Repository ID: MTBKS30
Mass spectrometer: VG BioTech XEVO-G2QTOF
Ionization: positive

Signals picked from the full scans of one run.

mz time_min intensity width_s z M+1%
520.277 2.81 5.8e3 3 1 26
135.290 2.81 5.7e3 2 - -
135.081 2.81 4.7e5 4 - -
137.087 2.81 3.7e3 4 1 7
265.155 2.89 3.4e4 4 1 18
177.055 2.89 4.6e3 3 1 13
319.152 2.90 5.3e3 5 1 17
773.214 2.93 3.0e4 3 1 38
137.060 2.94 4.3e3 3 - -
235.145 2.97 8.0e3 3 - -
449.108 3.04 3.3e3 3 1 21
757.219 3.04 3.0e4 3 1 38
147.045 3.04 1.7e4 2 1 11
611.161 3.04 2.6e3 3 1 30
355.103 3.07 8.1e4 4 1 20
400.161 3.07 3.2e3 3 - -
559.111 3.08 1.3e4 3 - -
560.113 3.08 3.7e3 4 1 18
163.040 3.08 2.1e5 4 1 11
393.059 3.09 5.5e3 4 - -
559.612 3.09 6.8e3 3 - -
165.046 3.09 2.8e3 4 - -
353.088 3.10 5.8e3 4 1 25
219.150 3.12 1.1e4 3 - -
165.055 3.15 2.5e3 3 - -
757.219 3.15 6.9e4 3 1 37
468.213 3.15 6.9e3 4 1 31
611.162 3.15 6.4e3 3 1 27
449.108 3.15 4.4e3 3 1 24
147.045 3.15 3.7e3 4 1 12
209.118 3.20 6.7e3 6 - -
178.059 3.21 3.3e3 3 - -
369.119 3.22 2.4e3 3 - -
177.055 3.22 2.8e4 3 - -
408.180 3.26 8.3e3 3 1 22
420.187 3.26 9.9e3 3 - -
448.219 3.27 3.6e3 3 - -
441.116 3.27 9.6e3 3 - -
421.190 3.27 2.5e3 3 - -
295.104 3.28 6.9e3 3 1 11
195.066 3.30 3.4e3 4 - -
248.093 3.33 3.4e3 5 - -
227.129 3.36 3.1e3 3 - -
502.255 3.37 2.6e3 2 1 25
504.271 3.37 2.9e3 3 - -
624.284 3.38 3.6e3 3 - -
163.040 3.39 4.2e4 3 - -
468.213 3.39 2.5e3 4 - -
355.103 3.40 4.7e3 3 - -
353.088 3.40 3.4e3 3 - -
179.035 3.40 5.5e3 3 1 12
164.043 3.40 4.7e3 3 - -
393.058 3.40 2.4e3 3 - -
209.155 3.40 2.4e3 3 1 18
470.228 3.41 6.2e3 4 - -
207.139 3.47 7.7e3 3 1 18
147.045 3.51 1.8e4 3 1 11
339.108 3.51 5.7e3 3 1 20
235.181 3.55 4.0e4 4 - -
163.039 3.56 7.1e3 3 - -
236.184 3.56 7.0e3 4 - -
464.177 3.57 2.3e3 3 - -
295.103 3.58 5.8e3 3 1 15
153.055 3.59 5.8e3 3 - -
485.106 3.59 8.2e3 3 1 21
492.208 3.59 3.4e3 3 - -
201.165 3.64 3.2e3 3 1 18
219.176 3.64 2.4e3 3 - -
177.055 3.69 6.5e3 4 1 12
434.203 3.70 3.8e3 2 1 22
455.133 3.71 3.3e3 3 1 19
202.124 3.73 4.7e3 3 1 20
219.150 3.74 3.5e4 3 1 16
543.228 3.74 3.7e3 3 - -
619.244 3.76 3.4e3 4 2 60
440.250 3.77 6.0e3 5 - -
263.150 3.77 9.3e3 4 1 13
85.029 3.77 2.4e3 3 - -
659.273 3.77 2.8e3 1 - -
133.050 3.78 4.8e3 3 - -
163.061 3.78 4.6e3 3 1 10
127.040 3.78 4.4e3 4 - -
457.157 3.78 3.5e3 3 1 17
527.235 3.78 8.5e3 3 - -
816.336 3.78 2.8e3 3 - -
223.062 3.78 2.5e3 4 - -
620.246 3.78 2.5e3 4 - -
265.093 3.78 1.4e4 3 - -
259.083 3.78 1.1e4 3 - -
229.072 3.78 4.3e3 3 1 13
589.199 3.78 3.9e3 3 1 31
557.245 3.78 3.5e3 3 - -
295.104 3.78 2.8e4 4 1 13
427.146 3.78 1.1e4 3 - -
395.193 3.78 1.0e4 3 - -
789.376 3.78 8.2e3 3 1 35
689.289 3.78 7.7e3 3 1 31
145.050 3.78 5.0e3 4 1 8
174.077 3.78 2.8e3 3 - -
241.072 3.78 4.2e3 4 - -
97.029 3.79 5.1e3 3 - -
247.083 3.79 4.7e3 3 - -
233.140 3.79 3.3e3 4 - -
659.281 3.79 3.0e3 3 1 30
115.040 3.79 3.9e3 3 - -
211.061 3.79 3.6e3 3 - -
277.093 3.79 2.9e3 3 - -
502.292 3.79 6.4e3 4 1 38
339.109 3.79 2.4e3 3 1 18
433.148 3.80 1.4e4 5 1 23
147.045 3.80 1.3e4 3 1 12
412.219 3.80 1.5e4 5 - -
413.222 3.81 3.3e3 5 - -
448.105 3.81 2.6e3 3 - -
224.166 3.83 6.9e3 3 - -
500.275 3.87 2.9e3 3 - -
624.283 3.87 3.4e3 2 1 39
606.273 3.87 2.7e3 2 1 50
467.108 3.90 2.7e3 4 - -
611.161 3.91 1.5e5 3 1 30
465.102 3.91 4.7e4 3 1 24
449.108 3.91 6.3e3 3 - -
303.050 3.91 6.9e4 4 1 17
440.249 3.91 5.3e3 3 - -
412.218 3.92 5.5e3 3 1 24
314.139 3.95 1.1e4 5 - -
345.153 3.99 3.5e3 3 1 19
344.150 3.99 1.5e4 3 - -
206.082 4.00 5.3e3 4 - -
252.088 4.00 2.3e3 3 - -
467.228 4.07 3.8e3 3 1 26
465.103 4.07 2.6e3 3 1 22
377.321 4.08 3.7e3 3 - -
753.441 4.08 3.4e3 3 1 46
329.248 4.08 2.9e3 4 - -
303.051 4.08 5.4e3 3 1 18
413.341 4.08 3.5e3 3 - -
555.368 4.08 2.8e3 3 - -
591.390 4.09 4.6e3 3 1 34
476.192 4.09 3.5e3 3 1 31
311.237 4.09 3.2e3 3 1 27
573.378 4.09 2.9e3 3 - -
395.330 4.09 3.5e3 3 1 29
411.326 4.09 3.2e3 3 1 27
287.056 4.09 1.2e4 3 - -
449.108 4.09 7.3e3 3 1 24
595.166 4.09 1.4e4 3 1 29
624.285 4.16 2.6e3 3 1 39
595.166 4.19 1.1e5 3 1 30
287.056 4.19 6.6e4 3 1 17
449.108 4.19 4.6e4 3 1 27
433.113 4.19 4.2e3 3 1 29
506.203 4.20 5.8e3 3 - -
435.164 4.23 3.8e3 3 - -
625.176 4.24 2.6e3 3 1 35
442.264 4.24 2.4e3 3 - -
414.234 4.24 4.5e3 3 1 27
608.289 4.27 4.4e3 7 - -
592.293 4.27 5.1e3 4 1 40
583.221 4.28 4.0e3 4 - -
185.081 4.29 2.8e3 3 - -
209.154 4.30 3.8e3 3 - -
610.303 4.31 3.2e3 3 1 34
303.123 4.31 4.0e3 3 - -
606.272 4.31 2.5e3 4 1 36
404.189 4.34 2.6e3 3 - -
469.257 4.36 2.4e3 3 - -
169.086 4.36 3.8e3 3 - -
585.237 4.36 3.7e3 4 - -
287.056 4.36 3.0e3 3 - -
562.192 4.37 1.7e4 3 1 31
592.202 4.37 1.5e4 3 1 32
344.149 4.38 2.6e3 3 - -
314.139 4.38 3.7e3 3 1 20
626.300 4.39 4.9e3 3 - -
606.274 4.44 2.6e3 4 1 38
209.154 4.45 2.5e3 3 - -
594.309 4.52 3.5e3 2 - -
576.299 4.52 1.4e4 3 1 39
590.278 4.52 4.1e3 3 - -
562.192 4.53 7.9e3 3 - -
739.347 4.53 3.4e3 4 - -
563.194 4.53 2.7e3 2 1 17
592.202 4.55 7.5e3 3 1 34
624.283 4.57 5.6e4 3 1 37
574.283 4.57 4.4e3 3 1 41
438.193 4.57 2.8e3 3 - -
606.273 4.57 1.6e4 3 1 37
583.220 4.58 3.2e3 3 1 32
549.215 4.58 3.1e3 3 - -
593.294 4.60 3.2e3 5 - -
590.278 4.62 5.7e4 3 1 36
404.189 4.62 2.5e3 2 1 29
608.289 4.62 1.0e5 3 1 35
422.200 4.62 8.6e3 3 1 25
572.268 4.65 4.7e3 4 - -
576.300 4.65 2.9e3 3 1 41
347.056 4.65 2.4e3 3 - -
205.090 4.66 1.0e4 3 1 12
425.306 4.66 2.4e3 3 - -
83.086 4.66 2.8e3 4 - -
594.307 4.66 3.7e3 3 - -
533.223 4.71 3.2e3 2 1 28
737.332 4.71 2.7e4 3 1 45
551.240 4.71 7.3e3 3 1 35
739.337 4.71 4.4e3 4 1 25
755.330 4.71 3.3e3 3 - -
754.329 4.72 8.9e3 3 - -
753.326 4.73 2.0e4 3 - -
719.322 4.73 3.0e3 4 - -
567.236 4.73 2.8e3 3 - -
191.144 4.75 6.6e3 3 1 16
457.207 4.75 6.6e3 3 - -
439.197 4.76 4.1e3 3 - -
783.378 4.77 2.4e3 3 - -
169.086 4.77 8.5e3 6 1 12
1151.546 4.77 3.1e3 2 1 53
471.274 4.78 3.4e3 3 1 34
723.353 4.78 3.1e3 3 1 37
569.242 4.78 3.1e3 4 - -
453.263 4.78 3.0e3 4 - -
459.309 4.79 2.5e3 2 - -
441.299 4.81 2.5e3 5 1 28
607.277 4.82 7.2e3 3 - -
608.285 4.82 5.6e3 3 1 29
438.194 4.82 1.9e4 3 1 28
721.337 4.82 2.4e3 3 - -
606.273 4.82 1.9e4 3 - -
624.284 4.83 2.2e4 3 1 34
299.165 4.83 4.0e3 3 - -
787.307 4.85 3.6e3 3 - -
594.297 4.86 3.2e3 3 1 23
610.304 4.86 5.5e3 3 1 36
497.179 4.86 2.8e3 2 - -
592.294 4.87 2.5e4 3 1 35
459.222 4.88 2.2e4 3 1 26
193.159 4.88 6.3e3 3 - -
211.170 4.88 1.2e4 3 1 20
608.288 4.91 2.4e3 2 - -
636.301 4.97 2.7e3 2 - -
627.279 4.97 2.5e3 0 - -
810.347 4.98 2.7e4 3 - -
441.300 4.98 3.7e3 4 1 36
811.351 4.98 1.1e4 3 1 40
169.086 4.98 8.2e3 5 - -
576.300 4.98 2.9e3 3 1 35
420.184 4.99 5.4e3 3 - -
535.236 4.99 3.2e3 3 1 34
327.233 4.99 2.4e3 4 1 26
438.195 4.99 4.4e4 3 1 27
1466.708 4.99 3.9e3 2 1 77
624.284 4.99 1.1e5 3 1 35
606.273 4.99 3.1e4 3 1 36
627.287 4.99 3.7e3 3 - -
1247.556 4.99 2.9e3 2 1 64
754.330 5.01 2.1e4 3 - -
753.327 5.02 5.1e4 3 - -
755.330 5.02 8.0e3 3 - -
457.296 5.02 2.4e3 2 1 22
567.233 5.02 3.1e3 7 - -
608.287 5.06 4.2e3 3 1 40
592.295 5.06 3.2e3 3 - -
551.233 5.06 2.5e3 3 1 28
533.221 5.06 1.1e4 3 1 32
459.311 5.06 3.2e3 3 1 38
737.332 5.07 2.4e3 6 - -
423.290 5.07 2.7e3 4 1 35
739.345 5.08 4.3e3 4 - -
725.374 5.09 5.2e3 3 - -
457.297 5.14 2.5e3 1 - -
423.290 5.14 2.9e3 3 - -
457.294 5.15 2.4e3 2 1 36
439.285 5.16 4.0e3 3 - -
314.140 5.17 1.1e4 3 1 19
1364.714 5.18 9.4e3 3 1 28
1364.044 5.18 3.5e3 3 - -
1023.787 5.18 1.3e4 3 1 13
1023.286 5.18 5.2e3 3 - -
1365.049 5.19 7.6e3 3 - -
1024.289 5.19 7.3e3 3 - -
1023.536 5.19 1.2e4 3 2 99
1364.378 5.19 7.4e3 3 1 69
572.269 5.20 1.1e4 3 1 37
1105.096 5.23 5.3e3 4 - -
1104.595 5.23 1.0e4 4 1 17
1104.343 5.23 8.1e3 4 2 104
1104.094 5.23 3.3e3 4 - -
1105.346 5.24 3.7e3 4 - -
611.293 5.24 5.1e3 2 - -
1054.502 5.24 3.3e3 2 - -
608.288 5.25 1.9e5 3 1 35
404.189 5.25 3.1e3 3 - -
422.199 5.25 1.0e5 3 1 26
590.278 5.25 8.1e4 3 1 37
1215.565 5.25 1.9e4 2 1 74
122.028 5.25 7.4e3 3 1 4
1218.567 5.25 2.4e3 2 1 39
608.791 5.25 1.0e4 3 1 24
301.180 5.25 8.6e3 3 - -
1113.554 5.25 7.6e3 2 - -
283.170 5.26 3.9e3 7 1 22
1114.555 5.26 3.4e3 3 - -
611.286 5.26 4.0e3 1 - -
1112.550 5.26 1.2e4 3 - -
221.191 5.28 3.2e3 3 1 19
344.149 5.28 4.8e3 2 1 24
1208.509 5.28 2.8e3 2 1 81
794.352 5.28 1.5e4 3 1 48
469.253 5.28 2.9e3 5 - -
567.225 5.30 3.9e3 3 - -
451.247 5.30 2.5e3 3 - -
125.096 5.31 5.0e3 5 1 10
585.224 5.31 4.0e3 4 - -
565.211 5.31 4.2e3 4 1 34
1201.452 5.31 6.2e3 3 1 62
547.200 5.31 3.5e3 4 - -
123.081 5.31 3.9e3 5 - -
583.221 5.31 3.1e4 4 1 34
169.086 5.31 3.2e4 5 1 11
467.238 5.32 2.9e3 3 - -
1103.485 5.33 6.5e3 3 1 59
485.253 5.34 6.4e3 3 1 32
439.284 5.35 2.9e3 2 1 32
719.322 5.37 5.3e3 3 1 42
737.332 5.37 8.2e4 2 1 43
551.242 5.37 4.3e3 2 - -
203.180 5.38 3.6e3 3 - -
469.244 5.38 2.6e3 4 1 29
547.200 5.40 2.5e4 3 - -
549.203 5.40 3.1e3 3 - -
585.219 5.40 3.1e3 1 - -
548.203 5.40 7.9e3 3 - -
431.222 5.41 2.9e3 8 1 33
709.371 5.41 2.4e3 3 - -
423.290 5.41 1.5e4 3 1 31
467.242 5.41 1.3e4 10 1 31
749.374 5.41 3.4e3 3 1 36
689.354 5.42 3.2e3 3 - -
1289.653 5.42 2.8e3 3 - -
441.300 5.42 4.5e4 3 1 31
767.385 5.42 2.9e4 3 1 43
1370.580 5.42 2.4e3 1 - -
1367.605 5.42 2.9e4 3 1 74
707.364 5.42 2.3e4 3 1 43
1349.595 5.42 9.9e3 3 - -
1351.598 5.42 3.3e3 3 1 44
1287.649 5.42 8.8e3 3 1 68
1269.639 5.42 7.3e3 3 1 73
443.307 5.43 2.8e3 3 - -
1350.599 5.43 6.7e3 3 - -
1370.613 5.43 4.0e3 3 - -
769.391 5.44 2.7e3 1 - -
1123.501 5.44 4.7e3 9 - -
485.253 5.44 2.5e4 10 - -
449.232 5.44 7.5e3 11 1 35
1167.436 5.44 2.7e3 3 - -
1086.478 5.44 5.2e3 9 - -
407.259 5.45 3.2e3 4 - -
566.214 5.45 2.9e3 12 - -
533.221 5.45 2.9e3 4 - -
1205.459 5.45 2.7e3 7 - -
1067.463 5.45 2.7e3 7 - -
1104.489 5.45 6.9e3 5 - -
1121.496 5.45 1.8e4 9 - -
565.211 5.45 8.3e3 12 - -
1087.479 5.45 2.6e3 5 - -
503.264 5.45 2.7e4 11 1 34
1085.475 5.45 8.2e3 8 - -
1204.457 5.45 8.2e3 9 - -
1201.452 5.46 6.1e4 10 1 68
1165.432 5.46 7.1e3 7 1 59
169.086 5.46 6.5e4 12 1 11
584.225 5.46 1.9e4 11 - -
1122.499 5.46 1.1e4 9 - -
1103.486 5.46 1.1e4 7 - -
317.175 5.46 2.5e3 9 - -
1183.442 5.46 6.2e3 9 - -
299.165 5.46 3.0e3 9 1 22
397.132 5.46 3.9e3 10 - -
486.257 5.47 7.9e3 9 - -
125.097 5.47 1.1e4 13 - -
1184.445 5.47 4.0e3 9 - -
583.221 5.47 5.9e4 11 - -
123.081 5.47 9.8e3 12 1 12
585.224 5.47 7.3e3 11 1 24
574.284 5.49 5.2e3 3 1 38
592.295 5.50 4.7e3 3 1 32
1105.493 5.51 3.1e3 7 1 46
765.369 5.51 4.8e3 3 1 44
1365.587 5.51 3.8e3 3 1 70
439.284 5.52 1.0e4 3 1 32
705.348 5.52 5.2e3 3 1 39
682.251 5.55 2.4e3 2 1 39
1085.483 5.57 3.6e3 1 - -
469.253 5.59 2.6e3 2 - -
574.283 5.63 3.4e3 3 - -
595.239 5.63 2.9e3 4 1 36
453.263 5.65 5.0e3 3 1 32
203.180 5.65 2.9e3 4 1 17
721.337 5.67 1.3e4 3 1 43
